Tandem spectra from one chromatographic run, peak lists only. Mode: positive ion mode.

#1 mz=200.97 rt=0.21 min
[200.9731, 18.0], [191.9898, 10.6], [190.9890, 100.0], [172.9781, 7.3], [162.9940, 26.1], [153.0096, 11.2], [134.9990, 19.5], [120.9810, 4.8], [102.9704, 9.9], [84.9599, 35.9]

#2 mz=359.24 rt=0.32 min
[359.2365, 89.6], [185.1651, 38.9], [175.1193, 86.5], [157.1339, 43.3], [147.1130, 72.5], [130.0866, 44.2], [129.1024, 37.1], [86.0966, 100.0], [72.0812, 48.3], [70.0655, 42.1]

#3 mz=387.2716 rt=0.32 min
[387.2723, 100.0], [196.1447, 16.9], [185.1652, 23.9], [175.1193, 81.3], [158.0926, 15.2], [129.1024, 16.8], [86.0966, 50.9], [84.0810, 18.5], [72.0812, 26.5], [70.0655, 29.3]

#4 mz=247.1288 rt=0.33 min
[229.1549, 8.4], [148.0607, 11.1], [147.1130, 23.2], [130.0865, 16.0], [129.1024, 21.3], [86.0967, 100.0], [85.0287, 16.3], [84.0810, 37.9], [72.0812, 64.1], [70.0655, 8.5]

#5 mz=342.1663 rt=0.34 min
[342.1665, 5.6], [227.1031, 55.0], [199.1080, 43.4], [129.1023, 3.3], [116.0708, 21.4], [110.0714, 8.3], [84.0810, 3.6], [84.0446, 2.7], [72.0812, 2.6], [70.0655, 100.0]

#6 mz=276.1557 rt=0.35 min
[258.1450, 35.3], [148.0606, 18.8], [147.1130, 33.1], [130.0865, 46.4], [130.0501, 33.4], [129.1024, 70.4], [86.0966, 19.4], [84.0810, 100.0], [84.0446, 57.1], [70.0655, 18.9]

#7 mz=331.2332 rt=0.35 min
[157.1339, 63.0], [147.1130, 44.8], [147.0766, 70.9], [130.0865, 31.0], [130.0501, 51.8], [129.1024, 49.0], [86.0966, 100.0], [84.0810, 37.9], [72.0812, 35.6], [70.0655, 30.3]

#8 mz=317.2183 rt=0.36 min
[147.1130, 43.8], [147.0767, 33.5], [143.1181, 59.0], [130.0865, 33.0], [130.0502, 25.8], [129.1024, 40.7], [86.0966, 100.0], [84.0810, 46.3], [72.0811, 65.8], [70.0655, 58.2]

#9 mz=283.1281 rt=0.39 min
[182.0815, 50.4], [169.0975, 19.7], [165.0550, 22.9], [150.0778, 43.0], [141.1025, 23.4], [136.0760, 54.3], [121.0843, 22.4], [120.0809, 23.3], [74.0604, 100.0], [70.0655, 52.1]

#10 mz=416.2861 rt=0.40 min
[175.1193, 36.7], [147.1130, 56.3], [143.1180, 18.6], [130.0865, 26.8], [129.1024, 66.8], [110.0714, 29.5], [86.0966, 100.0], [84.0810, 30.6], [72.0811, 52.5], [70.0655, 46.2]

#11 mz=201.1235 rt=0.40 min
[173.1287, 41.9], [156.1023, 13.7], [128.1071, 14.7], [102.0551, 17.7], [87.0555, 14.5], [86.0966, 100.0], [84.0446, 14.6], [72.0812, 26.4], [70.0655, 21.4], [60.0449, 21.7]

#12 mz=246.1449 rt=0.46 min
[212.0920, 38.9], [166.0865, 41.5], [147.1130, 61.1], [141.1024, 31.5], [130.0865, 42.5], [129.1024, 49.9], [118.0864, 40.7], [86.0966, 60.6], [84.0810, 45.7], [72.0812, 100.0]

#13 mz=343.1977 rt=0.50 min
[230.1143, 10.2], [227.1031, 17.2], [199.1081, 14.7], [129.1024, 21.3], [116.0708, 23.7], [110.0715, 49.4], [86.0967, 40.8], [84.0810, 12.4], [72.0812, 25.1], [70.0655, 100.0]

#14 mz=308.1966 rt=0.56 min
[308.1965, 100.0], [266.1873, 7.2], [264.2071, 12.8], [137.1075, 18.6], [129.1023, 11.6], [86.0966, 35.8], [84.0810, 14.4], [84.0446, 9.0], [72.0811, 18.8], [70.0655, 14.1]

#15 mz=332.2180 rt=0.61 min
[215.1392, 11.5], [201.0868, 6.0], [199.1806, 12.5], [185.1652, 22.9], [157.1339, 11.3], [129.1024, 7.9], [86.0966, 100.0], [84.0810, 9.3], [72.0811, 20.8], [70.0655, 6.6]

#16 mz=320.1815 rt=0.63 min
[303.0974, 48.2], [189.0876, 48.4], [161.0924, 55.1], [159.0919, 96.5], [143.0816, 56.4], [116.0708, 100.0], [110.0714, 36.5], [86.0966, 96.6], [84.0811, 42.1], [70.0655, 55.5]

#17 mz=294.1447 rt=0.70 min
[276.1345, 39.6], [231.1128, 21.8], [166.0867, 28.8], [129.1023, 17.4], [120.0810, 100.0], [86.0967, 24.2], [84.0809, 21.9], [84.0446, 24.4], [83.0606, 25.5], [70.0655, 19.3]

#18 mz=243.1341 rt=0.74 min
[243.1342, 8.7], [197.1289, 39.6], [132.1022, 52.5], [129.1024, 9.3], [129.0659, 8.1], [86.0967, 100.0], [84.0811, 8.7], [84.0447, 67.4], [83.0607, 11.6], [70.0656, 9.1]

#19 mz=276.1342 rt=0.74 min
[276.1344, 51.4], [259.1442, 18.6], [226.8939, 13.2], [166.0869, 16.6], [129.1025, 15.8], [120.0809, 44.2], [86.0967, 16.1], [84.0810, 20.4], [84.0446, 19.9], [83.0606, 100.0]

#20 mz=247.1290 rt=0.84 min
[147.1131, 13.4], [134.0812, 23.5], [132.1025, 24.2], [129.1021, 18.9], [120.0809, 24.1], [88.0395, 19.4], [86.0966, 100.0], [84.0811, 15.8], [72.0811, 37.9], [70.0655, 16.2]

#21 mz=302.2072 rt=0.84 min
[213.1599, 17.4], [199.1809, 6.2], [185.1654, 39.5], [147.1130, 6.5], [130.0864, 7.0], [129.1023, 11.2], [86.0967, 100.0], [84.0810, 13.5], [72.0812, 51.3], [70.0656, 11.6]

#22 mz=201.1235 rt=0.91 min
[173.1286, 54.5], [173.0926, 16.5], [155.0819, 16.5], [128.1072, 18.0], [102.0551, 98.5], [101.0709, 19.8], [86.0966, 100.0], [84.0446, 35.7], [74.0605, 24.2], [72.0812, 45.3]

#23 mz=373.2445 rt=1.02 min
[199.1808, 30.1], [147.1130, 12.1], [147.0767, 31.2], [130.0502, 18.3], [129.1025, 13.2], [86.0967, 100.0], [84.0811, 10.6], [84.0447, 10.8], [72.0812, 11.5], [70.0656, 14.0]

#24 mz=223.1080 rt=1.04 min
[178.1352, 2.1], [177.1024, 13.7], [166.0867, 46.6], [130.0864, 2.4], [120.0810, 100.0], [110.0718, 2.8], [86.0966, 6.9], [70.0656, 2.9]

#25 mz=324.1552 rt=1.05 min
[166.0866, 78.9], [159.0769, 47.5], [131.0817, 56.9], [120.0810, 100.0], [113.0712, 23.3], [110.0716, 28.8], [86.0966, 41.4], [86.0602, 22.0], [74.0603, 22.9], [72.0811, 31.1]

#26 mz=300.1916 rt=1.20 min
[229.1553, 35.7], [201.1237, 17.7], [173.1288, 48.1], [169.0975, 21.4], [141.1026, 24.9], [116.0710, 8.7], [86.0967, 38.5], [84.0812, 16.3], [72.0812, 35.2], [70.0656, 100.0]

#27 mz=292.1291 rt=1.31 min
[292.1288, 15.3], [246.1246, 13.0], [205.0976, 46.4], [188.0710, 100.0], [146.0602, 13.6], [86.0967, 29.0], [84.0811, 13.3], [72.0811, 15.1], [70.0655, 17.4], [60.0450, 23.3]

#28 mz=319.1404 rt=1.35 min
[285.0871, 32.8], [243.0771, 31.2], [188.0710, 100.0], [130.0655, 63.2], [120.0809, 37.3], [110.0713, 28.3], [86.0966, 40.0], [84.0810, 25.6], [72.0811, 37.0], [70.0655, 46.4]

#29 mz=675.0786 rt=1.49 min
[469.0324, 25.7], [424.0356, 61.5], [397.0455, 9.6], [396.0413, 97.6], [380.0470, 35.2], [379.0349, 22.4], [378.0299, 100.0], [364.0143, 9.7], [352.0533, 8.8], [350.0364, 12.1]

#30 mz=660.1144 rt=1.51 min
[471.0706, 8.3], [454.0663, 11.2], [453.0616, 98.6], [283.0322, 6.6], [282.0289, 100.0], [265.0214, 3.5], [264.0183, 83.8], [256.0504, 2.9], [246.0075, 3.4], [238.0385, 12.0]

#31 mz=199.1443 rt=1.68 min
[194.9436, 3.1], [171.1500, 6.3], [155.1185, 2.2], [100.0757, 5.0], [86.0967, 56.4], [74.0969, 10.4], [72.0812, 100.0], [55.0546, 2.1]

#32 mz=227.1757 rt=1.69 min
[220.0280, 6.3], [210.0444, 5.7], [208.0612, 2.9], [203.9387, 2.8], [199.1810, 4.7], [190.0502, 7.0], [180.0657, 2.8], [163.0589, 11.2], [162.0553, 100.0], [86.0967, 78.1]

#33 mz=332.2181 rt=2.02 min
[201.1237, 21.8], [187.1445, 8.9], [173.1288, 100.0], [129.1023, 8.8], [128.1072, 6.9], [101.0711, 15.9], [86.0966, 16.7], [74.0604, 10.7], [72.0812, 20.0], [70.0655, 5.7]

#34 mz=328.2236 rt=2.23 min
[229.1552, 46.4], [215.1396, 39.6], [187.1445, 9.9], [120.0809, 11.4], [110.0715, 19.5], [86.0967, 63.9], [84.0810, 14.6], [84.0447, 11.1], [72.0812, 26.4], [70.0656, 100.0]

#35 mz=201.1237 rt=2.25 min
[201.1241, 8.5], [173.1288, 37.6], [156.1021, 18.9], [141.1024, 10.8], [128.1072, 11.7], [87.0555, 12.5], [86.0966, 100.0], [72.0812, 8.4], [69.0703, 6.7], [60.0449, 16.6]

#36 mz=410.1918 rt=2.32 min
[201.1236, 96.1], [182.0815, 17.0], [136.0760, 27.3], [129.1025, 17.9], [110.0714, 19.4], [86.0966, 100.0], [84.0810, 18.1], [84.0447, 17.8], [72.0812, 31.0], [70.0655, 39.1]

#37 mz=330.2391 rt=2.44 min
[213.1600, 20.0], [185.1651, 52.6], [136.0759, 17.3], [129.1026, 8.5], [120.0809, 12.8], [110.0716, 7.0], [86.0966, 100.0], [84.0810, 11.4], [72.0811, 57.1], [70.0655, 18.3]

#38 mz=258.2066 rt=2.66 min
[258.2066, 100.0], [241.1992, 2.2], [240.1962, 49.8], [222.1859, 9.9], [95.0855, 1.8], [86.0966, 10.1], [84.0810, 2.2], [84.0444, 1.8], [72.0811, 2.3], [70.0655, 6.6]

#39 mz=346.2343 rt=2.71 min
[215.1395, 20.8], [187.1444, 100.0], [143.1182, 8.0], [142.1230, 6.2], [120.0810, 9.4], [101.0711, 16.8], [86.0966, 48.8], [74.0604, 11.6], [72.0812, 6.0], [70.0656, 10.1]

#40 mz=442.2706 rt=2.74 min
[442.2706, 38.6], [277.1905, 8.0], [276.2069, 7.1], [220.1335, 8.1], [207.1212, 6.5], [206.1178, 100.0], [205.1338, 17.8], [149.0599, 6.8], [107.0491, 16.7], [72.0811, 48.9]

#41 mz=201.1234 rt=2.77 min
[201.1229, 3.7], [173.1288, 51.2], [156.1023, 6.5], [141.1023, 4.1], [128.1071, 11.5], [87.1000, 3.9], [87.0555, 19.5], [86.0966, 100.0], [72.0811, 6.5], [60.0449, 25.8]

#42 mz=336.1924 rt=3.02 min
[201.1233, 5.4], [171.1131, 14.7], [166.0865, 37.3], [143.1181, 100.0], [136.0758, 5.7], [120.0809, 64.5], [86.0966, 90.0], [84.0812, 6.6], [72.0811, 7.5], [70.0655, 11.5]

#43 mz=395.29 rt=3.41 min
[395.2917, 46.7], [377.2806, 100.0], [359.2701, 54.2], [342.2449, 25.7], [136.0758, 17.9], [120.0809, 55.2], [86.0966, 92.5], [84.0809, 18.3], [72.0812, 83.7], [70.0656, 48.5]

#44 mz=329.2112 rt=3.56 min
[329.2117, 92.9], [311.1997, 10.5], [255.2082, 12.8], [254.2031, 100.0], [253.1953, 69.2], [233.1171, 13.9], [159.1173, 20.0], [147.1171, 29.3], [145.1015, 12.1], [86.0966, 14.2]

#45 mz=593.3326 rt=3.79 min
[593.3339, 22.0], [469.2567, 8.0], [468.2498, 11.4], [345.1763, 10.6], [344.1733, 100.0], [343.1659, 42.7], [285.1598, 6.6], [271.1440, 3.1]

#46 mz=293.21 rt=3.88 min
[293.2107, 82.5], [275.2001, 26.0], [151.1121, 100.0], [105.0703, 13.1], [95.0857, 15.5], [95.0492, 31.3], [93.0699, 13.9], [81.0700, 15.9], [71.0859, 15.1], [55.0548, 13.8]

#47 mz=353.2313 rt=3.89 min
[317.2118, 26.7], [189.1636, 25.8], [181.0865, 26.9], [147.0658, 26.1], [129.0547, 66.9], [111.0443, 89.5], [101.0599, 100.0], [93.0699, 29.4], [83.0494, 32.8], [55.0548, 30.9]

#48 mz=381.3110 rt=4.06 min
[381.3123, 16.9], [363.3012, 50.1], [346.2741, 19.6], [131.0701, 8.8], [98.0602, 9.3], [89.1075, 57.8], [86.0966, 9.0], [72.0812, 100.0], [70.0655, 10.1], [59.0496, 12.5]

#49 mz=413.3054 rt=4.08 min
[413.3056, 74.9], [395.2955, 100.0], [271.2053, 27.8], [270.1978, 30.1], [253.1949, 61.8], [211.1483, 39.8], [151.0756, 43.4], [86.0966, 29.1], [81.0701, 26.3], [70.0655, 29.0]

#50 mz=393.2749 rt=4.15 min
[393.2745, 24.9], [375.2650, 48.6], [375.2156, 18.1], [357.2542, 40.5], [328.2279, 15.7], [243.1751, 18.2], [93.0702, 15.4], [88.0759, 15.4], [87.0919, 42.0], [70.0655, 100.0]

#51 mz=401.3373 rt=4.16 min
[401.3378, 100.0], [384.3094, 7.9], [383.3274, 26.7], [366.3003, 31.4], [365.3175, 14.2], [348.2912, 12.3], [109.1016, 8.8], [95.0856, 12.6], [73.0651, 8.7], [72.0812, 64.2]

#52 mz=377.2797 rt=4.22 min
[377.2812, 24.0], [359.2699, 100.0], [342.2433, 45.6], [271.1690, 18.8], [243.1750, 16.9], [121.1014, 24.6], [107.0859, 15.3], [93.0701, 16.0], [72.0812, 73.1], [67.0547, 14.2]

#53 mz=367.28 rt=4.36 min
[367.2827, 100.0], [116.0761, 2.4], [90.0744, 2.4], [86.0968, 2.6], [73.9679, 2.3], [53.0578, 2.2]

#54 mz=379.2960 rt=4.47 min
[379.2967, 32.1], [361.2860, 100.0], [344.2593, 53.8], [273.1848, 14.4], [245.1906, 17.0], [175.0760, 12.8], [147.0807, 14.4], [81.0702, 16.3], [72.0812, 70.6], [67.0548, 19.7]

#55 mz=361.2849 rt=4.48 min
[361.2859, 90.4], [344.2594, 71.7], [273.1850, 26.1], [245.1908, 24.5], [175.0758, 19.8], [163.0760, 18.7], [147.0806, 23.3], [81.0702, 24.6], [72.0812, 100.0], [67.0547, 25.9]

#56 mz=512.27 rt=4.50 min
[512.2741, 100.0], [415.2215, 30.6], [397.2094, 1.9], [369.2153, 16.8], [302.1365, 23.4], [283.1425, 1.9], [256.1303, 5.4], [189.0521, 4.2], [138.0530, 6.0], [86.0966, 5.0]

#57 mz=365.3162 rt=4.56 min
[365.3167, 100.0], [349.2943, 6.9], [348.2903, 72.0], [121.1014, 6.1], [95.0857, 12.2], [93.0701, 5.9], [81.0702, 12.1], [72.0812, 80.3], [70.0655, 24.7], [67.0546, 7.5]

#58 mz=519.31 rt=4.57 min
[519.3148, 100.0], [448.2976, 9.0], [447.2939, 87.6], [148.0042, 2.9]

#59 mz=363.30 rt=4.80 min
[363.3003, 100.0], [346.2749, 75.9], [292.2275, 46.7], [275.2011, 21.2], [247.2070, 14.3], [163.0761, 23.8], [151.0759, 32.2], [72.0812, 85.1], [70.0655, 19.1], [69.0704, 30.9]

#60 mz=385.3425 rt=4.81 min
[385.3432, 47.1], [368.3379, 8.5], [367.3330, 100.0], [351.3082, 9.9], [350.3062, 91.8], [121.1015, 5.6], [109.1013, 6.7], [95.0859, 11.9], [81.0702, 8.6], [72.0812, 70.6]

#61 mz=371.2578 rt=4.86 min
[371.2589, 100.0], [353.2484, 86.8], [335.2372, 37.7], [159.1173, 24.7], [157.1012, 14.2], [147.1176, 17.0], [135.1173, 15.8], [133.1015, 13.9], [107.0859, 13.5], [95.0858, 14.5]

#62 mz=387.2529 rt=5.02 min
[387.2537, 15.1], [369.2431, 90.8], [351.2328, 48.3], [333.2226, 18.2], [323.2369, 100.0], [145.1014, 24.0], [109.0650, 69.8], [105.0700, 34.9], [97.0650, 73.2], [95.0858, 19.4]

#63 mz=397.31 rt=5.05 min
[397.3116, 100.0], [255.2111, 53.3], [254.2037, 15.7], [241.1961, 17.7], [159.1174, 18.1], [145.1016, 22.6], [109.1013, 16.0], [97.1014, 21.4], [95.0859, 18.6], [81.0702, 18.5]

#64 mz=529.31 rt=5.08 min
[529.3105, 100.0], [510.3663, 3.6], [507.4715, 4.9], [184.7744, 3.8], [98.0177, 3.7], [86.0967, 14.8], [74.0257, 3.3], [73.8759, 3.4]

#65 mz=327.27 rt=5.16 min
[327.2689, 100.0], [309.2581, 49.4], [215.1802, 22.4], [213.1644, 11.1], [201.1638, 24.8], [175.1482, 11.4], [161.1329, 58.9], [149.1327, 22.0], [147.1170, 33.5], [145.1015, 12.0]

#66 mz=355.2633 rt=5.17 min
[355.2640, 100.0], [337.2528, 18.5], [309.2579, 27.0], [213.1644, 12.1], [161.1327, 11.8], [159.1172, 17.6], [147.1172, 13.8], [145.1013, 17.4], [107.0856, 12.6], [95.0856, 11.5]

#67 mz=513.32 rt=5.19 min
[513.3184, 100.0], [374.1921, 2.9], [159.0461, 3.4], [58.9866, 2.3], [57.0542, 1.7]

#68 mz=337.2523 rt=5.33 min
[319.2419, 100.0], [309.2578, 51.7], [255.1740, 48.2], [227.1430, 41.4], [225.1647, 32.5], [211.1487, 26.3], [209.1328, 58.0], [199.1489, 26.0], [145.1010, 36.1], [107.0856, 25.7]

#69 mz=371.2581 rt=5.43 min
[371.2588, 43.8], [353.2480, 18.9], [326.2561, 9.2], [325.2529, 100.0], [307.2421, 15.7], [199.1484, 10.6], [165.1276, 10.8], [161.1327, 9.6], [147.1170, 84.8], [145.1014, 29.9]

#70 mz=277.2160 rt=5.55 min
[277.2167, 100.0], [149.1325, 22.6], [135.1168, 28.5], [121.1015, 20.8], [107.0856, 27.9], [95.0856, 18.7], [93.0701, 51.3], [81.0702, 29.6], [79.0544, 26.9], [67.0547, 21.9]

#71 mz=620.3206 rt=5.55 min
[620.3217, 32.8], [587.2639, 2.8], [413.2677, 19.9], [397.7552, 2.9], [321.9520, 2.9], [231.0470, 4.9], [230.0428, 100.0], [129.1029, 3.5], [86.0965, 5.8], [84.0809, 4.1]

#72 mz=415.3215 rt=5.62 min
[415.3240, 19.4], [161.1325, 6.0], [149.1329, 5.3], [135.1170, 5.3], [121.1011, 5.8], [120.0888, 5.4], [119.0857, 100.0], [109.1015, 6.4], [95.0856, 10.0], [81.0701, 7.3]

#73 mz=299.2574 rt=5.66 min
[299.2579, 100.0], [109.1013, 18.0], [97.1012, 14.5], [95.0856, 33.9], [85.1016, 20.8], [81.0702, 23.5], [71.0860, 39.3], [69.0703, 27.2], [57.0704, 51.4], [57.0340, 21.8]

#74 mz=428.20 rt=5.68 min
[428.2018, 100.0], [426.1851, 12.8], [411.1968, 12.1], [410.1924, 32.2], [408.1762, 14.9], [396.1758, 25.9], [373.1673, 91.6], [352.1859, 58.8], [350.1711, 34.4], [174.9905, 14.0]

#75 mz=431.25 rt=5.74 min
[431.2480, 100.0], [413.2371, 81.1], [395.2252, 12.2], [389.2082, 10.1], [375.1646, 29.7], [373.1673, 8.5], [176.9859, 12.5], [174.9896, 10.9], [110.1099, 6.2], [61.9491, 5.5]

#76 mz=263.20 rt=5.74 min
[263.2008, 100.0], [147.1168, 35.4], [133.1014, 38.0], [121.1013, 32.8], [119.0857, 48.0], [107.0856, 34.9], [105.0699, 41.7], [93.0701, 50.6], [81.0701, 28.5], [79.0546, 29.5]

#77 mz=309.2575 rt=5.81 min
[309.2581, 100.0], [215.1801, 11.7], [213.1640, 8.3], [201.1633, 9.1], [199.1487, 7.3], [161.1323, 9.3], [145.1011, 27.5], [135.1168, 8.1], [109.1014, 8.5], [107.0856, 8.3]

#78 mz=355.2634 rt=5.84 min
[355.2640, 100.0], [337.2531, 16.3], [309.2572, 25.9], [227.1797, 9.1], [213.1640, 12.0], [199.1482, 10.4], [159.1172, 10.8], [149.1327, 9.9], [145.1013, 24.9], [81.0703, 9.1]

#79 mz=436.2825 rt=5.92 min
[436.2834, 33.0], [418.2734, 27.7], [362.2470, 9.3], [282.2793, 59.8], [265.2721, 9.8], [264.2688, 100.0], [95.0857, 10.7], [84.0810, 16.7], [81.0701, 12.1], [67.0546, 9.7]

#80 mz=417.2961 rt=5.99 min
[399.2856, 20.2], [381.2758, 8.8], [312.2525, 17.6], [284.2587, 9.1], [266.2482, 8.6], [237.2216, 16.6], [145.0610, 100.0], [116.0342, 17.9], [106.0500, 44.0], [60.0448, 10.3]

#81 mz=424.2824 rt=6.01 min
[424.2834, 21.9], [406.2729, 19.3], [350.2469, 6.5], [271.2835, 4.1], [270.2794, 37.9], [253.2721, 9.1], [252.2689, 100.0], [84.0810, 11.0], [83.0857, 4.1], [69.0702, 4.1]

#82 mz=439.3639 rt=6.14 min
[439.3643, 100.0], [422.3395, 9.2], [299.2579, 25.8], [267.2882, 10.6], [266.2846, 19.0], [175.1195, 10.8], [158.0925, 43.3], [112.0873, 10.6], [95.0856, 9.6], [70.0655, 19.2]

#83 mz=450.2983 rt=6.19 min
[450.2998, 34.2], [432.2878, 25.0], [296.2946, 56.3], [279.2880, 4.8], [278.2842, 100.0], [155.0104, 6.8], [109.1013, 6.3], [95.0856, 5.9], [84.0810, 16.6], [81.0700, 14.0]

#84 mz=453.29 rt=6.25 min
[453.2935, 100.0], [443.9246, 4.6], [366.2629, 20.0], [128.0321, 22.7], [104.1074, 7.5]

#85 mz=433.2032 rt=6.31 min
[433.2032, 100.0], [415.1900, 10.6], [228.9794, 3.4], [210.9684, 10.7], [192.9574, 4.2], [190.9634, 33.4], [172.9526, 89.0], [154.9418, 29.8], [145.0607, 13.0], [136.9314, 5.1]

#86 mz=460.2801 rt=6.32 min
[460.2802, 14.6], [418.2413, 10.9], [417.2384, 100.0], [399.2272, 9.9], [195.0029, 5.6], [176.9926, 36.2], [145.9982, 6.0], [120.9665, 4.9]

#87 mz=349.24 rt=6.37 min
[349.2357, 100.0], [290.0980, 7.4], [106.8463, 3.2], [59.0496, 6.9]

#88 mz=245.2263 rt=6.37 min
[245.2267, 100.0], [175.1484, 17.9], [161.1327, 23.6], [149.1328, 17.0], [147.1170, 24.9], [133.1014, 28.9], [121.1014, 18.3], [119.0856, 17.2], [95.0857, 18.1], [81.0702, 15.8]

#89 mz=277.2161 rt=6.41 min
[277.2163, 100.0], [149.1329, 27.6], [135.1169, 62.0], [121.1013, 54.8], [107.0856, 41.8], [95.0856, 26.3], [93.0700, 72.5], [81.0702, 32.0], [79.0545, 27.8], [67.0547, 20.5]

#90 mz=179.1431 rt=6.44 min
[179.1432, 100.0], [161.1328, 32.3], [155.9750, 44.4], [119.0857, 35.4], [95.0857, 69.6], [93.0701, 29.9], [91.0543, 38.3], [81.0701, 72.7], [79.0545, 42.2], [67.0547, 62.5]

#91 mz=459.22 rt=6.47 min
[459.2180, 100.0], [441.2083, 33.0], [228.9792, 4.9], [210.9683, 9.6], [209.7715, 2.3], [190.9631, 29.9], [172.9523, 69.9], [154.9418, 27.9], [142.8163, 2.3], [136.9319, 5.0]

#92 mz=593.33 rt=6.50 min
[302.1576, 13.6], [301.1548, 100.0], [180.1020, 52.1], [104.1071, 15.9], [86.0965, 4.6], [59.0496, 4.4]

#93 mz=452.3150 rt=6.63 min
[452.3144, 19.2], [434.3019, 19.2], [378.2762, 6.9], [317.2464, 9.8], [299.3134, 2.8], [298.3109, 32.3], [281.3037, 8.0], [280.3000, 100.0], [84.0810, 10.5], [83.0855, 2.8]

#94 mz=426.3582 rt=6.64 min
[426.3586, 39.0], [165.0896, 2.1], [85.0287, 100.0], [60.0813, 13.0]

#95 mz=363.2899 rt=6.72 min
[363.2901, 7.1], [345.2798, 6.4], [277.7725, 4.8], [215.0995, 5.6], [163.0759, 70.4], [149.0602, 42.9], [137.0598, 8.8], [123.0443, 100.0], [83.0857, 4.4], [69.0703, 16.0]

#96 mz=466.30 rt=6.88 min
[466.3059, 100.0], [318.2489, 5.6], [317.2454, 77.3], [312.3254, 5.9], [311.3129, 1.8], [294.3156, 14.2], [293.3033, 4.7], [194.1278, 6.9], [193.1200, 4.1], [84.0807, 1.8]

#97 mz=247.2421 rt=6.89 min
[247.2424, 100.0], [163.1485, 24.3], [149.1328, 36.1], [135.1170, 46.2], [121.1014, 53.1], [109.1014, 23.3], [107.0857, 33.3], [95.0857, 35.0], [93.0701, 32.1], [81.0702, 35.4]

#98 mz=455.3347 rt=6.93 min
[455.3351, 100.0], [363.2878, 2.3], [115.0368, 36.3]

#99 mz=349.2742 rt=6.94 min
[349.2751, 100.0], [331.2652, 5.4], [293.2119, 18.9], [179.1435, 68.2], [165.1272, 3.7], [140.1844, 3.4], [123.0808, 33.7], [95.0857, 4.2], [81.0702, 4.8], [59.0497, 5.9]

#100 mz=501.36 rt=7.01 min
[501.3551, 100.0], [422.8325, 8.0], [164.8896, 6.7], [129.0696, 7.6], [59.0497, 11.0]

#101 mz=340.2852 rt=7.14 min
[340.2856, 100.0], [298.2740, 33.2], [280.2649, 9.7], [263.2385, 8.7], [97.1015, 9.6], [83.0858, 17.1], [81.0703, 18.2], [69.0703, 24.0], [60.0449, 37.1], [57.0703, 8.4]

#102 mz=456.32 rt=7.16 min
[456.3219, 100.0], [321.2767, 46.0], [315.9600, 3.0], [254.1819, 2.7], [173.1036, 2.5], [115.0366, 3.8], [91.9642, 2.6]

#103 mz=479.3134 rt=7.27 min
[479.3132, 100.0], [462.2271, 3.6], [395.2558, 12.9], [308.3335, 3.5], [191.8593, 3.8], [109.8579, 3.1]

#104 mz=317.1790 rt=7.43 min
[317.1789, 100.0], [266.1188, 3.1], [235.0219, 1.4], [204.0688, 1.7], [146.9972, 1.8], [120.1479, 1.4], [115.9783, 1.7], [110.9746, 1.5], [93.0448, 1.5], [56.9652, 5.7]

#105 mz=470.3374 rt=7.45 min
[470.3373, 100.0], [355.7794, 1.2], [322.2773, 2.0], [321.2766, 44.7], [287.8313, 1.1], [213.0889, 2.5], [90.9768, 1.0]

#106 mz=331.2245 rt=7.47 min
[331.2247, 100.0], [281.0832, 12.2], [263.0725, 11.6], [261.0561, 8.1], [183.9825, 6.3], [165.9716, 6.4], [151.9770, 5.6], [90.9477, 6.7], [72.9374, 5.1], [55.9350, 9.5]

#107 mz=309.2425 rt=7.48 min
[277.2169, 100.0], [179.1435, 35.7], [151.1122, 61.5], [133.1010, 34.0], [99.0806, 32.3], [93.0701, 46.9], [81.0702, 36.8], [79.0546, 31.9], [71.0859, 32.7], [67.0546, 35.2]

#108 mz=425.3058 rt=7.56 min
[425.3042, 26.8], [407.2917, 8.6], [393.2707, 6.8], [239.0126, 6.9], [207.0632, 6.1], [191.1069, 40.7], [151.0757, 100.0], [121.1021, 6.3], [109.1019, 9.1], [81.0701, 10.3]

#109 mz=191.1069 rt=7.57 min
[191.1068, 100.0], [186.9359, 2.3], [185.9280, 1.9], [176.0833, 7.4], [173.1105, 1.7], [173.0959, 10.3], [163.1119, 12.1], [145.1012, 8.8], [135.0804, 16.7], [111.0445, 6.8]

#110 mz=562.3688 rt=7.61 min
[308.1434, 100.0], [306.1284, 33.9], [270.0899, 21.9], [269.0837, 43.2], [256.0758, 37.0], [252.0813, 34.7], [251.0738, 31.8], [151.9766, 30.3], [90.9478, 28.4], [55.9350, 40.3]

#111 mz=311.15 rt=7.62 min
[203.0216, 46.2], [199.0264, 25.7], [189.0059, 100.0], [185.0108, 34.6], [174.9903, 39.2], [170.9957, 14.7], [157.0163, 22.8], [145.0158, 13.8], [143.0001, 20.4], [131.0002, 32.9]

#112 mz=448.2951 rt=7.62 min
[448.2953, 100.0], [299.2351, 45.5], [204.9788, 15.1], [186.9682, 54.6], [183.0419, 36.8], [172.9530, 8.3], [168.9585, 6.5], [155.0102, 8.5]

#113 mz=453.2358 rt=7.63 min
[453.2371, 100.0], [421.2104, 43.1], [400.7581, 5.6], [156.9639, 29.3], [124.9382, 8.7], [76.9643, 4.4], [62.9822, 23.7]

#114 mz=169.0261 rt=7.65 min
[169.0263, 26.4], [137.9678, 4.5], [135.9703, 15.6], [120.9650, 3.9], [119.9574, 8.8], [118.9676, 14.2], [117.9596, 31.6], [113.0000, 100.0], [104.9520, 3.5], [57.0340, 6.9]

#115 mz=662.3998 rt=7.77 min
[360.1722, 8.2], [359.1674, 100.0], [358.1592, 33.1], [239.0372, 9.8], [183.9825, 9.7], [165.9714, 27.3], [139.9927, 7.2], [90.9478, 8.5], [72.9376, 7.3], [55.9349, 21.0]

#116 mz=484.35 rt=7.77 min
[484.3523, 100.0], [385.4666, 2.5], [349.2153, 3.7], [321.2767, 49.2], [223.9728, 2.4], [187.8578, 2.5], [122.9348, 2.6], [97.1024, 2.2], [57.9359, 2.1]

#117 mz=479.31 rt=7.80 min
[479.3160, 59.9], [448.2306, 7.6], [447.2259, 100.0], [311.0716, 27.7], [196.9941, 6.3], [156.9642, 41.4], [133.0869, 6.6], [124.9380, 30.6], [89.0600, 9.1], [62.9822, 55.1]

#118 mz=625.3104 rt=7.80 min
[625.3098, 25.5], [489.0052, 5.2], [464.2223, 4.9], [463.2194, 77.1], [394.7960, 3.9], [379.1579, 4.7], [344.0453, 3.6], [273.2924, 3.6], [269.0164, 100.0], [124.9377, 3.8]

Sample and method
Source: Mus musculus
MS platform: Q Exactive
Extract: methanol-water (1:1)
Material: caecum
Method: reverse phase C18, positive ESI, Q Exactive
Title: ABX 3D Mouse Plates 1-16
Accession: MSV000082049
